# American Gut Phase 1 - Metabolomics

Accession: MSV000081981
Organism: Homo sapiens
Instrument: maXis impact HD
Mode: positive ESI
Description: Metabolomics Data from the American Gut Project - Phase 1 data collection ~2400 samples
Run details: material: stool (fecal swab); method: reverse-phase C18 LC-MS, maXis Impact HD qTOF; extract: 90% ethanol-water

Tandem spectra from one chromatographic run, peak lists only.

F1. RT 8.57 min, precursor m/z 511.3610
#1 101.0581/66
#2 108.0847/142
#3 133.0874/84
#4 138.0983/62
#5 142.0230/84
#6 157.1199/71
#7 177.1126/77
#8 191.0850/75
#9 204.0809/69
#10 251.1185/75
#11 254.2476/62
#12 256.2625/60
#13 327.1800/62
#14 363.2854/82
#15 433.3969/58
#16 508.3849/66
#17 508.4710/84
#18 508.5479/536
#19 509.3011/102
#20 509.4551/60
#21 509.5589/148
#22 511.3623/999

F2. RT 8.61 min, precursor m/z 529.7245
#1 108.0848/110
#2 115.0758/216
#3 117.0893/999
#4 133.0888/116
#5 146.1121/415
#6 159.1414/136
#7 171.1405/133
#8 175.1300/999
#9 204.1489/219
#10 233.1693/438
#11 245.1748/103
#12 274.1246/106
#13 285.2451/129
#14 292.2279/126
#15 299.2566/163
#16 339.3209/680
#17 346.3574/106
#18 509.4578/129
#19 513.3919/103
#20 526.3457/129
#21 526.3807/209
#22 527.4017/335

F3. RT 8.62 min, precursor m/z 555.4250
#1 87.0423/21
#2 97.0991/16
#3 135.1025/16
#4 163.1476/20
#5 175.1304/28
#6 183.1619/17
#7 217.1222/18
#8 227.1993/16
#9 233.1734/24
#10 235.1573/18
#11 243.1262/18
#12 254.2441/18
#13 261.1822/17
#14 282.2816/17
#15 321.3065/26
#16 373.3852/25
#17 431.2740/17
#18 441.3484/17
#19 448.8359/18
#20 535.4843/17
#21 552.3887/18
#22 555.4240/999

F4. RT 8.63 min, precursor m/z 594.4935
#1 109.0975/86
#2 115.1083/74
#3 117.0903/221
#4 134.0876/65
#5 149.1001/65
#6 173.1533/221
#7 174.1460/69
#8 175.1361/153
#9 183.1294/70
#10 202.1508/76
#11 227.1967/136
#12 310.3133/129
#13 327.3484/70
#14 339.3239/999
#15 340.3277/355
#16 341.3307/70
#17 577.4686/276
#18 578.4856/108
#19 591.4501/118
#20 592.3889/69
#21 592.4377/81
#22 594.4908/278

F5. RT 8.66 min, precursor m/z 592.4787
#1 86.0580/22
#2 101.0918/53
#3 115.0730/45
#4 115.1107/168
#5 117.0891/302
#6 171.1344/76
#7 173.1501/110
#8 175.1323/143
#9 192.9646/22
#10 199.1683/970
#11 200.1710/166
#12 227.2000/999
#13 228.2032/177
#14 229.2047/36
#15 233.1715/90
#16 255.2285/61
#17 291.2160/60
#18 310.3088/85
#19 311.3061/35
#20 339.3293/25
#21 575.4561/40
#22 592.4779/473

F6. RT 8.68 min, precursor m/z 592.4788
#1 115.0742/33
#2 115.1110/38
#3 117.0563/22
#4 117.0897/166
#5 171.1358/204
#6 172.1353/41
#7 173.1530/31
#8 175.1301/55
#9 199.1686/957
#10 200.1714/142
#11 227.1998/999
#12 228.2027/92
#13 233.1712/28
#14 255.2312/236
#15 256.2329/53
#16 291.2160/23
#17 310.3094/28
#18 575.4566/30
#19 592.4794/363

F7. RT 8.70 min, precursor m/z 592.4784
#1 87.0424/36
#2 115.1105/77
#3 117.0877/160
#4 171.1377/761
#5 172.1382/24
#6 173.1499/101
#7 175.0950/35
#8 175.1351/75
#9 199.1691/765
#10 200.1722/77
#11 227.1503/27
#12 227.1998/646
#13 228.2031/153
#14 233.1712/40
#15 255.2316/999
#16 256.2346/179
#17 310.3063/37
#18 352.2463/44
#19 575.4668/34
#20 576.4612/30
#21 590.4413/34
#22 592.4777/870

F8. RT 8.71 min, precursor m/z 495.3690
#1 87.0463/543
#2 123.0766/345
#3 125.0929/382
#4 135.1185/357
#5 137.1287/382
#6 156.9939/395
#7 167.1062/370
#8 169.0443/579
#9 177.1076/629
#10 211.0943/431
#11 229.0486/469
#12 243.1124/481
#13 279.1500/407
#14 293.2958/431
#15 324.1694/395
#16 326.1674/431
#17 418.3233/382
#18 431.3625/419
#19 490.3914/419
#20 492.5488/431
#21 493.3379/444
#22 495.3679/999

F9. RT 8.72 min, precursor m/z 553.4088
#1 81.0704/18
#2 89.0587/9
#3 99.0788/15
#4 108.0826/13
#5 115.0761/9
#6 117.0905/27
#7 133.0857/10
#8 137.1315/9
#9 146.1129/8
#10 175.1426/13
#11 186.1191/17
#12 224.2346/11
#13 227.2029/15
#14 271.1752/8
#15 276.1760/9
#16 311.2867/24
#17 373.3723/11
#18 395.3488/8
#19 513.6595/9
#20 517.4557/9
#21 550.4600/9
#22 553.4069/999

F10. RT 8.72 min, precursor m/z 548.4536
#1 94.0634/61
#2 117.0909/335
#3 132.0593/61
#4 137.1320/122
#5 175.1317/276
#6 183.1692/56
#7 199.1698/743
#8 200.1751/86
#9 227.1983/999
#10 228.2015/72
#11 233.1755/183
#12 254.2851/54
#13 272.1441/63
#14 281.2953/54
#15 297.2767/70
#16 298.3408/111
#17 311.2988/165
#18 312.3056/54
#19 364.1766/66
#20 545.3656/72
#21 546.3960/84
#22 548.4556/97

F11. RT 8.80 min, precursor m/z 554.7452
#1 89.0617/239
#2 108.0848/133
#3 109.1019/144
#4 117.0894/999
#5 118.0955/220
#6 131.0404/137
#7 137.1096/137
#8 175.1313/448
#9 184.1748/163
#10 186.1234/855
#11 196.1361/148
#12 215.1450/433
#13 219.1483/148
#14 227.1927/205
#15 233.1754/805
#16 255.2299/133
#17 263.2651/152
#18 273.1895/209
#19 349.2615/156
#20 373.3812/171
#21 374.3803/152
#22 552.3638/133

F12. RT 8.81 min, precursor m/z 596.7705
#1 81.0703/280
#2 86.0582/999
#3 87.0524/146
#4 117.0896/750
#5 137.1305/169
#6 144.1024/382
#7 151.1070/231
#8 153.0916/138
#9 160.1239/191
#10 165.1172/169
#11 175.1312/977
#12 189.1428/275
#13 224.8128/240
#14 227.1968/258
#15 233.1724/391
#16 245.1659/160
#17 281.2404/431
#18 291.2205/377
#19 311.3188/182
#20 506.3443/142
#21 593.4290/169
#22 594.4849/209

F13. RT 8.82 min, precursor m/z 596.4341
#1 86.0571/408
#2 87.0452/334
#3 99.0795/139
#4 102.0761/220
#5 113.0941/173
#6 117.0897/999
#7 131.0882/121
#8 144.1042/136
#9 175.1381/121
#10 183.1742/111
#11 227.2002/198
#12 276.2184/124
#13 278.1992/114
#14 278.2266/127
#15 281.2592/220
#16 299.2635/238
#17 310.3130/232
#18 311.3137/130
#19 412.7661/121
#20 541.4573/158
#21 593.3526/148
#22 594.5925/173

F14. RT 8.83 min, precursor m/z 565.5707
#1 97.1035/44
#2 99.0789/49
#3 117.0875/132
#4 157.0956/33
#5 201.1245/35
#6 273.1876/36
#7 281.2934/109
#8 282.2778/466
#9 283.2873/95
#10 299.3039/188
#11 300.3075/56
#12 309.3287/143
#13 310.3095/520
#14 311.3122/162
#15 324.3307/42
#16 327.3328/132
#17 463.4215/34
#18 491.4272/52
#19 563.3318/51
#20 563.3654/53
#21 563.4921/38
#22 565.5660/999

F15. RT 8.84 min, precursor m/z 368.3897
#1 123.1133/37
#2 125.0929/39
#3 172.1656/34
#4 177.0237/28
#5 183.1845/26
#6 200.1983/92
#7 201.2016/30
#8 205.1939/22
#9 212.9408/59
#10 256.2689/34
#11 273.2272/29
#12 276.0360/24
#13 282.3260/28
#14 349.3258/30
#15 355.0707/21
#16 366.3074/30
#17 368.3891/999

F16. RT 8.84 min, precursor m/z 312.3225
#1 75.0564/61
#2 106.0286/111
#3 111.0803/57
#4 153.1082/64
#5 172.0968/54
#6 269.1837/71
#7 271.3146/71
#8 272.2817/90
#9 283.1519/52
#10 293.2116/64
#11 293.2850/64
#12 312.3241/999

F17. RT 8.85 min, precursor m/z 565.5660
#1 106.9430/44
#2 117.0899/123
#3 137.1288/46
#4 146.1115/78
#5 175.1308/34
#6 219.2050/51
#7 233.1767/34
#8 270.2346/42
#9 281.2926/117
#10 282.2791/699
#11 283.2823/200
#12 284.2865/33
#13 299.3072/114
#14 300.3047/39
#15 309.3271/124
#16 310.3099/999
#17 311.3111/131
#18 327.3355/115
#19 341.3271/32
#20 491.4226/46
#21 563.4886/37
#22 565.5665/971

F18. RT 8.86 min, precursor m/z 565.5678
#1 117.0876/72
#2 134.0629/23
#3 177.1135/45
#4 185.1025/23
#5 228.8181/28
#6 281.2975/154
#7 282.2793/743
#8 283.2826/154
#9 299.3072/125
#10 300.3039/26
#11 309.3267/122
#12 310.3084/686
#13 311.3140/187
#14 312.3161/34
#15 327.3397/157
#16 328.3316/23
#17 467.8109/23
#18 491.4255/31
#19 562.3318/34
#20 563.3912/33
#21 563.5205/27
#22 565.5665/999

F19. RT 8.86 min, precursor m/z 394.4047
#1 97.0632/101
#2 111.1119/56
#3 121.0626/94
#4 121.1022/60
#5 131.1135/49
#6 142.1579/80
#7 151.1514/58
#8 195.1099/56
#9 207.2102/40
#10 228.0933/69
#11 240.0623/92
#12 311.2320/56
#13 339.3548/74
#14 394.4054/999

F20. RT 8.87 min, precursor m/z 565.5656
#1 101.0629/18
#2 117.0907/53
#3 175.1308/40
#4 256.1340/18
#5 281.2946/61
#6 282.2791/628
#7 283.2820/124
#8 284.2800/25
#9 299.3084/175
#10 300.3135/69
#11 309.3257/76
#12 310.3100/579
#13 311.3156/175
#14 312.2551/17
#15 312.3145/31
#16 327.3399/178
#17 328.3427/38
#18 385.3637/17
#19 475.9549/16
#20 544.4390/33
#21 548.5528/18
#22 565.5670/999

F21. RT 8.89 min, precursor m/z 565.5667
#1 81.0272/20
#2 117.0909/54
#3 146.1109/28
#4 175.1323/47
#5 227.2000/19
#6 281.2942/162
#7 282.2769/901
#8 283.2800/172
#9 284.2870/21
#10 291.2116/22
#11 299.3036/143
#12 300.3038/20
#13 309.3248/148
#14 310.3097/773
#15 311.3144/178
#16 312.3193/28
#17 327.3348/134
#18 328.3382/50
#19 544.4326/38
#20 545.4247/25
#21 563.3759/22
#22 565.5666/999

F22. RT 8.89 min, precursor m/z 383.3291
#1 95.0837/130
#2 97.0622/187
#3 109.1049/55
#4 118.0296/81
#5 119.0825/89
#6 123.0761/69
#7 149.1310/196
#8 155.1040/72
#9 163.1100/89
#10 187.1493/98
#11 191.1348/60
#12 195.1997/89
#13 203.1455/69
#14 281.2216/60
#15 297.2426/63
#16 301.2487/72
#17 303.3014/98
#18 340.3599/92
#19 364.3088/66
#20 365.3127/124
#21 381.3491/141
#22 383.3314/999

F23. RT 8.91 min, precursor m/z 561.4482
#1 115.0733/43
#2 147.1161/32
#3 231.1585/29
#4 245.2266/37
#5 279.2253/52
#6 281.2123/32
#7 281.2963/112
#8 282.2001/49
#9 282.2782/999
#10 283.2839/29
#11 299.3061/127
#12 309.3298/127
#13 310.3113/939
#14 311.3135/124
#15 327.3330/160
#16 438.2808/46
#17 543.4223/85
#18 544.4303/51
#19 558.4498/51
#20 559.3763/129
#21 559.4803/164
#22 561.4484/34

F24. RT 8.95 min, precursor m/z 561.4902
#1 261.2165/25
#2 279.2304/87
#3 281.2950/153
#4 282.2788/849
#5 283.2795/29
#6 299.3062/137
#7 309.3227/116
#8 310.3094/999
#9 311.3119/29
#10 327.3397/57
#11 515.3163/32
#12 559.3783/101
#13 559.4832/50

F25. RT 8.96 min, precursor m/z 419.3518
#1 83.0846/23
#2 109.0962/29
#3 141.0501/26
#4 151.0572/25
#5 153.0538/919
#6 175.1470/26
#7 195.1053/23
#8 210.1955/25
#9 227.1993/38
#10 239.1451/52
#11 329.1100/43
#12 363.1670/20
#13 369.0609/23
#14 417.3213/28
#15 419.3513/999

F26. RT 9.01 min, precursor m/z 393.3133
#1 83.0818/66
#2 111.1225/117
#3 121.1006/97
#4 123.1150/106
#5 149.0256/100
#6 157.0956/92
#7 179.1774/63
#8 187.1493/103
#9 195.1220/115
#10 199.1163/69
#11 206.1998/69
#12 209.1293/72
#13 223.1505/100
#14 267.1420/80
#15 268.1890/106
#16 275.2652/74
#17 293.1291/106
#18 322.3204/77
#19 375.3573/80
#20 391.1988/69
#21 391.3723/143
#22 393.3147/999

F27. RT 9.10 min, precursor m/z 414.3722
#1 81.0679/124
#2 119.0542/54
#3 121.0883/63
#4 135.1133/68
#5 149.1295/54
#6 151.0715/222
#7 153.0515/61
#8 163.1105/54
#9 180.1353/103
#10 191.1055/89
#11 205.1926/63
#12 234.1286/86
#13 239.1806/54
#14 244.2134/51
#15 283.2338/54
#16 288.2264/72
#17 304.1945/56
#18 316.2642/56
#19 370.2509/51
#20 394.8511/82
#21 412.3579/77
#22 414.3738/999

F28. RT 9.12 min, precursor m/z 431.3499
#1 81.0673/41
#2 95.0825/50
#3 98.9826/999
#4 116.9904/102
#5 151.0754/84
#6 165.0892/341
#7 167.0691/255
#8 168.0733/35
#9 175.1148/52
#10 177.0893/80
#11 187.1467/41
#12 191.1098/62
#13 201.1228/39
#14 203.1033/43
#15 205.1234/82
#16 219.1367/38
#17 232.1376/37
#18 267.1708/38
#19 317.2404/42
#20 429.2867/84
#21 429.3715/979
#22 431.3522/589

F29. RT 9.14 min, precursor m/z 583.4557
#1 97.0988/47
#2 99.1124/27
#3 115.0761/30
#4 117.0901/70
#5 165.1653/50
#6 175.1320/101
#7 207.1752/34
#8 219.2133/28
#9 231.1580/27
#10 233.1712/28
#11 255.2238/28
#12 282.2770/55
#13 283.2719/55
#14 291.2220/26
#15 379.7641/28
#16 466.4707/27
#17 580.5156/38
#18 580.5465/37
#19 581.1564/29
#20 581.4410/542
#21 581.5283/28
#22 583.4565/999

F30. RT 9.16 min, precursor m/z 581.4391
#1 227.1983/8
#2 228.2042/6
#3 263.2353/7
#4 279.2316/9
#5 281.2444/8
#6 283.2625/9
#7 299.2524/7
#8 367.3579/10
#9 581.4391/999

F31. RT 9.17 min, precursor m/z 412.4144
#1 125.0947/65
#2 171.1198/79
#3 189.1282/75
#4 190.1675/79
#5 203.1766/65
#6 205.1964/71
#7 234.1832/115
#8 255.2157/73
#9 288.2308/168
#10 288.2560/73
#11 328.2658/79
#12 334.8051/57
#13 371.4184/61
#14 394.3372/81
#15 395.0082/61
#16 395.3846/130
#17 395.4179/69
#18 396.3345/83
#19 396.4012/91
#20 410.3590/148
#21 410.4737/69
#22 412.4150/999

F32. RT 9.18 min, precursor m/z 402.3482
#1 81.0682/39
#2 108.0564/37
#3 121.0649/31
#4 124.0527/33
#5 133.0873/37
#6 136.0236/37
#7 136.0494/58
#8 137.0586/428
#9 138.0458/29
#10 138.0646/135
#11 145.0987/54
#12 147.1172/33
#13 149.0572/31
#14 170.0966/45
#15 177.0918/186
#16 178.0871/68
#17 191.1070/54
#18 195.1282/37
#19 263.1953/50
#20 400.3591/119
#21 400.4012/47
#22 402.3509/999

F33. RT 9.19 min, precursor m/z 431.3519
#1 97.0976/42
#2 98.0015/44
#3 98.9828/999
#4 116.9974/79
#5 137.0588/55
#6 151.0738/173
#7 165.0547/84
#8 165.0896/236
#9 167.0699/371
#10 168.0741/118
#11 189.1248/48
#12 191.0719/68
#13 193.0838/90
#14 203.1054/65
#15 207.0979/132
#16 275.1883/45
#17 291.1726/62
#18 389.3522/55
#19 428.3412/47
#20 429.2784/84
#21 429.3682/186
#22 431.3521/568

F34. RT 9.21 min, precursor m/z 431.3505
#1 98.9828/953
#2 103.0394/66
#3 116.9967/66
#4 149.0941/112
#5 151.0757/149
#6 153.1223/70
#7 165.0888/407
#8 167.0684/424
#9 182.0932/63
#10 189.0898/127
#11 192.0767/75
#12 193.0887/83
#13 205.1195/159
#14 207.1011/253
#15 217.1251/76
#16 221.1139/88
#17 235.1257/90
#18 263.1667/61
#19 415.2574/71
#20 429.2821/102
#21 429.3745/377
#22 431.3548/999

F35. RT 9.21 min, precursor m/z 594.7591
#1 81.0307/310
#2 87.0419/96
#3 108.0856/135
#4 115.0729/156
#5 117.0887/999
#6 133.0897/115
#7 134.0623/96
#8 175.1355/400
#9 177.1117/147
#10 186.1246/342
#11 215.1395/204
#12 233.1765/400
#13 234.8367/96
#14 244.1673/207
#15 262.2048/108
#16 291.2254/129
#17 296.8692/96
#18 310.3077/427
#19 311.3038/145
#20 313.1958/99
#21 331.2047/108
#22 390.2403/108

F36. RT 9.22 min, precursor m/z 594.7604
#1 81.0291/163
#2 87.0413/81
#3 99.0809/103
#4 101.0949/114
#5 115.0727/113
#6 117.0892/999
#7 118.0934/101
#8 137.1058/71
#9 166.1292/76
#10 175.1307/412
#11 185.1147/81
#12 186.1201/134
#13 204.1516/120
#14 215.1434/177
#15 233.1721/323
#16 244.1633/133
#17 273.1718/77
#18 279.1935/96
#19 292.2260/71
#20 302.2077/74
#21 310.3097/139
#22 558.1461/127

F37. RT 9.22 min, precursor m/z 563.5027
#1 83.0863/56
#2 111.1165/47
#3 169.1213/56
#4 172.1379/51
#5 227.1991/201
#6 228.2011/105
#7 245.2292/69
#8 263.2342/58
#9 281.2941/122
#10 282.2785/999
#11 283.2790/190
#12 284.2590/47
#13 299.3055/215
#14 309.3403/95
#15 310.3082/729
#16 311.3102/105
#17 327.3347/183
#18 515.3193/54
#19 560.3797/51
#20 560.5140/73
#21 561.3214/390
#22 561.3854/82

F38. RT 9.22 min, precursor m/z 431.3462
#1 98.9821/999
#2 109.0993/71
#3 119.0824/99
#4 147.1154/56
#5 151.0720/148
#6 151.1547/61
#7 162.0654/51
#8 163.1127/135
#9 165.0877/653
#10 167.0640/188
#11 168.0760/92
#12 177.0910/93
#13 189.1704/51
#14 192.1101/68
#15 205.1259/50
#16 207.1070/70
#17 229.1977/51
#18 267.1727/48
#19 373.3104/57
#20 429.2802/241
#21 429.3698/466
#22 431.3463/347

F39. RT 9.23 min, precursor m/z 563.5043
#1 83.0834/122
#2 101.0947/84
#3 123.0787/60
#4 165.1242/69
#5 245.2217/121
#6 263.2351/74
#7 281.2950/173
#8 282.2783/999
#9 283.2808/96
#10 284.2662/60
#11 299.1466/54
#12 299.3068/109
#13 309.3207/74
#14 310.3092/914
#15 311.3140/69
#16 327.3387/70
#17 515.3050/84
#18 546.8904/60
#19 560.4935/85
#20 561.3257/561
#21 561.4138/102
#22 561.4907/139

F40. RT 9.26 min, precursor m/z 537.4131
#1 115.1104/17
#2 133.0865/17
#3 198.9115/22
#4 203.1228/27
#5 206.1066/13
#6 220.1424/13
#7 249.2574/14
#8 255.2311/25
#9 256.2742/16
#10 270.2750/17
#11 281.2904/57
#12 282.2790/138
#13 283.2795/42
#14 299.3035/46
#15 311.2981/15
#16 317.3255/14
#17 356.0940/16
#18 499.4538/17
#19 518.4915/19
#20 520.4703/16
#21 535.5128/16
#22 537.4113/999

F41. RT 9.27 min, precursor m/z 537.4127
#1 76.0452/21
#2 87.0411/88
#3 128.0670/28
#4 142.0273/25
#5 147.0824/31
#6 163.1457/23
#7 168.9241/24
#8 205.1427/25
#9 216.1508/28
#10 216.9190/23
#11 266.2266/25
#12 281.2883/55
#13 282.2776/192
#14 299.3094/28
#15 327.1648/25
#16 371.1041/65
#17 380.1792/25
#18 499.2668/22
#19 534.4847/37
#20 535.3376/47
#21 535.4246/37
#22 537.4140/999

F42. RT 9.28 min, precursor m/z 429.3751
#1 83.0826/69
#2 125.1279/66
#3 137.0937/103
#4 161.0625/78
#5 165.0513/49
#6 165.0908/455
#7 166.0960/143
#8 167.0669/194
#9 175.1033/52
#10 177.0868/55
#11 178.0874/55
#12 181.0845/58
#13 191.1059/137
#14 191.1418/60
#15 205.1239/175
#16 206.1317/49
#17 303.2231/60
#18 383.2279/49
#19 411.3609/58
#20 427.3010/164
#21 427.3898/54
#22 429.3698/999

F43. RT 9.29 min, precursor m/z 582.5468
#1 97.0995/61
#2 140.1132/34
#3 147.1218/32
#4 169.1246/37
#5 183.1399/58
#6 233.1842/45
#7 240.2301/34
#8 244.2158/34
#9 251.2361/53
#10 263.2359/41
#11 265.2526/62
#12 279.2314/133
#13 281.2443/57
#14 282.2757/999
#15 283.2813/160
#16 297.2438/75
#17 298.2352/42
#18 299.2616/45
#19 401.3993/45
#20 564.5416/40
#21 579.5568/47
#22 580.5428/77

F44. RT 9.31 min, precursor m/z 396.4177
#1 125.1305/149
#2 149.0774/63
#3 214.2139/80
#4 259.2339/77
#5 271.1152/55
#6 284.2945/393
#7 285.2983/106
#8 298.3484/57
#9 379.2994/63
#10 380.2235/72
#11 380.3129/57
#12 394.2189/89
#13 394.3360/106
#14 394.4027/55
#15 396.4216/999

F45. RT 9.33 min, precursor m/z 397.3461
#1 83.0465/41
#2 97.0619/121
#3 109.0399/60
#4 123.0724/64
#5 125.1345/133
#6 126.1378/50
#7 147.1166/44
#8 153.0702/46
#9 172.1728/44
#10 186.2256/50
#11 187.1526/68
#12 242.2471/48
#13 288.2152/59
#14 294.7460/59
#15 315.2624/43
#16 323.1724/57
#17 327.2687/43
#18 336.1815/43
#19 395.2116/60
#20 395.3432/48
#21 395.4666/50
#22 397.3456/999

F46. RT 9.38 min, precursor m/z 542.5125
#1 175.1321/91
#2 241.2797/195
#3 250.2627/91
#4 252.2663/343
#5 270.2877/128
#6 271.2862/104
#7 272.2607/87
#8 285.2667/84
#9 287.9987/121
#10 463.2915/91
#11 467.4052/81
#12 476.4823/91
#13 480.4803/128
#14 501.9614/101
#15 507.4926/145
#16 524.5076/999
#17 525.5060/602
#18 526.5045/104
#19 540.4349/155
#20 540.4727/98
#21 540.5447/192
#22 542.5158/794

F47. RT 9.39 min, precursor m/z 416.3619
#1 81.0665/75
#2 119.0835/51
#3 123.0769/37
#4 125.1331/42
#5 135.0791/64
#6 148.1161/29
#7 150.0656/62
#8 151.0746/999
#9 152.0822/160
#10 164.0733/32
#11 176.0774/57
#12 177.0881/74
#13 191.1057/225
#14 192.1132/60
#15 203.1109/34
#16 205.1199/56
#17 257.2197/32
#18 319.1969/30
#19 371.2256/48
#20 414.3747/490
#21 414.4182/45
#22 416.3640/888

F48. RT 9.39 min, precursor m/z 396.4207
#1 97.0625/80
#2 109.0642/33
#3 119.0862/41
#4 129.0679/33
#5 137.0945/30
#6 157.1005/37
#7 159.1161/30
#8 175.1306/38
#9 187.1483/37
#10 191.1784/48
#11 200.1231/34
#12 215.8107/52
#13 228.2308/42
#14 271.1231/34
#15 284.2852/30
#16 319.3422/30
#17 370.3125/44
#18 394.2090/55
#19 394.3043/45
#20 394.3495/55
#21 394.4095/30
#22 396.4215/999

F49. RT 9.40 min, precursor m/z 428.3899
#1 95.0835/80
#2 97.0992/36
#3 109.0656/77
#4 121.1019/60
#5 133.1006/77
#6 135.1149/123
#7 161.1319/59
#8 163.1122/158
#9 165.0910/230
#10 166.0927/56
#11 177.0928/76
#12 185.1225/37
#13 187.1467/49
#14 203.1051/45
#15 215.1404/36
#16 219.1361/40
#17 247.1662/46
#18 368.3419/40
#19 385.3459/410
#20 386.3530/71
#21 387.3546/80
#22 428.3887/999

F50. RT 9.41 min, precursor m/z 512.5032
#1 95.0815/105
#2 96.0902/89
#3 109.1037/93
#4 133.0858/72
#5 238.2559/80
#6 242.2447/301
#7 243.2502/133
#8 252.2678/217
#9 253.2699/93
#10 256.2615/150
#11 257.2645/84
#12 270.2776/272
#13 271.2838/112
#14 405.7268/72
#15 476.4739/82
#16 477.4840/139
#17 494.4940/999
#18 495.4924/266
#19 496.5028/99
#20 510.3897/74
#21 510.4270/84
#22 512.5073/613

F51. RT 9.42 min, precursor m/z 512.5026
#1 83.0834/61
#2 85.1036/62
#3 109.0981/70
#4 177.1081/54
#5 209.1290/54
#6 227.1985/57
#7 240.2720/54
#8 242.2469/129
#9 252.2704/172
#10 253.2745/57
#11 256.2585/153
#12 270.2757/231
#13 299.1909/51
#14 361.3469/65
#15 494.4921/797
#16 495.4959/210
#17 496.5122/72
#18 509.3881/72
#19 509.5879/76
#20 510.3822/53
#21 510.4360/59
#22 512.5035/999

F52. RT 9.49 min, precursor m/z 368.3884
#1 88.0771/60
#2 116.1048/46
#3 157.0691/31
#4 173.1009/65
#5 174.1166/52
#6 183.1818/46
#7 186.1147/44
#8 187.1166/77
#9 214.2145/36
#10 242.2498/47
#11 282.3124/46
#12 285.0088/44
#13 341.2865/34
#14 349.3132/47
#15 350.2136/54
#16 350.3449/65
#17 351.3504/65
#18 368.3892/999

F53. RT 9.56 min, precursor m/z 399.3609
#1 83.0485/36
#2 83.0822/33
#3 97.0626/112
#4 109.0632/178
#5 112.1199/40
#6 143.0793/24
#7 149.1357/32
#8 151.1490/30
#9 152.1157/24
#10 159.1175/40
#11 164.1100/23
#12 172.1203/29
#13 183.1018/24
#14 241.1939/39
#15 255.2138/27
#16 271.2372/28
#17 299.1471/28
#18 303.2189/25
#19 311.1768/23
#20 397.3242/31
#21 397.3885/41
#22 399.3628/999

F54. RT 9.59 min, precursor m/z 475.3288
#1 83.0471/97
#2 89.0650/52
#3 91.0437/44
#4 98.9816/999
#5 111.1145/36
#6 116.9957/38
#7 267.1693/74
#8 313.2795/32
#9 355.2589/47
#10 363.1673/32
#11 399.3537/71
#12 400.2719/40
#13 414.3360/38
#14 426.2863/33
#15 435.3657/180
#16 460.2879/55
#17 472.3378/123
#18 473.1979/40
#19 473.2658/84
#20 473.3138/206
#21 473.4331/52
#22 475.3253/63

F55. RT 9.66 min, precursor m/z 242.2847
#1 85.0999/108
#2 86.1052/30
#3 88.0767/34
#4 110.0614/34
#5 186.2168/29
#6 242.2852/999

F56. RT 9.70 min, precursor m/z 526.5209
#1 125.1387/74
#2 227.2006/74
#3 242.2453/191
#4 250.0428/78
#5 252.2652/219
#6 256.2644/281
#7 257.2609/108
#8 260.1413/90
#9 266.2827/226
#10 270.2390/67
#11 270.2792/286
#12 284.2929/178
#13 285.3011/180
#14 302.3074/92
#15 508.5056/884
#16 509.5232/194
#17 510.5057/138
#18 517.9803/74
#19 523.4250/182
#20 523.6041/122
#21 524.4355/196
#22 526.5194/999

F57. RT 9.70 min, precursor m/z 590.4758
#1 145.0067/82
#2 169.1255/56
#3 171.1341/69
#4 181.0979/72
#5 233.1632/85
#6 281.2466/69
#7 291.2133/56
#8 292.2999/69
#9 310.3049/154
#10 312.9565/72
#11 449.3687/52
#12 491.3640/75
#13 555.4466/56
#14 587.5516/269
#15 588.3787/52
#16 588.4926/121
#17 588.5468/82
#18 590.4791/999

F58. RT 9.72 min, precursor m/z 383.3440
#1 109.0667/84
#2 142.1164/60
#3 147.0816/57
#4 168.0658/66
#5 174.1144/66
#6 175.1215/63
#7 176.1542/66
#8 185.1067/160
#9 187.1213/328
#10 188.1226/75
#11 213.1349/87
#12 321.1974/102
#13 338.3264/57
#14 340.3569/72
#15 366.3758/54
#16 381.1320/54
#17 381.2237/90
#18 383.3413/999

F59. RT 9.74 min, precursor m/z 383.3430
#1 87.0451/45
#2 111.0802/72
#3 130.0614/35
#4 172.0951/59
#5 185.1044/45
#6 187.1230/320
#7 188.1209/56
#8 213.1378/43
#9 214.1417/67
#10 321.3111/46
#11 338.3317/91
#12 341.2982/37
#13 368.3209/48
#14 369.3359/32
#15 381.1767/52
#16 381.3237/59
#17 383.3442/999

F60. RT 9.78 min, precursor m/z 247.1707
#1 89.0205/76
#2 124.0647/204
#3 124.0856/999
#4 125.0899/76
#5 148.0801/65
#6 165.1190/73
#7 174.9022/73
#8 205.1526/71
#9 207.1076/49

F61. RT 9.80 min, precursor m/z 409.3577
#1 115.0803/60
#2 153.1234/77
#3 172.0993/84
#4 172.1231/90
#5 185.1172/97
#6 186.1110/121
#7 187.1206/191
#8 188.1218/101
#9 189.1605/87
#10 203.1816/94
#11 211.1153/117
#12 213.1351/184
#13 214.1441/64
#14 215.1839/67
#15 229.0483/80
#16 242.2811/74
#17 247.2326/87
#18 257.2309/94
#19 369.3212/84
#20 407.1330/131
#21 407.3489/74
#22 409.3607/999

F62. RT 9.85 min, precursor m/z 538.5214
#1 121.0992/49
#2 156.0914/51
#3 208.2038/103
#4 213.0449/45
#5 226.0442/49
#6 252.9589/58
#7 254.2618/103
#8 256.2330/64
#9 264.2701/838
#10 265.2723/181
#11 266.2682/92
#12 268.2537/51
#13 270.2453/55
#14 270.2768/111
#15 282.2804/380
#16 296.2946/90
#17 314.3170/53
#18 492.4251/62
#19 493.3795/62
#20 520.5083/999
#21 521.5107/234
#22 522.5159/66

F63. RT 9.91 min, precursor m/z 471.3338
#1 85.0993/24
#2 108.0867/20
#3 199.1495/20
#4 203.1745/26
#5 244.3000/23
#6 303.3061/20
#7 397.3816/33
#8 425.3237/20
#9 428.6710/20
#10 430.3441/28
#11 430.4048/999
#12 431.3606/37
#13 431.4091/224
#14 432.4082/28
#15 469.4733/26
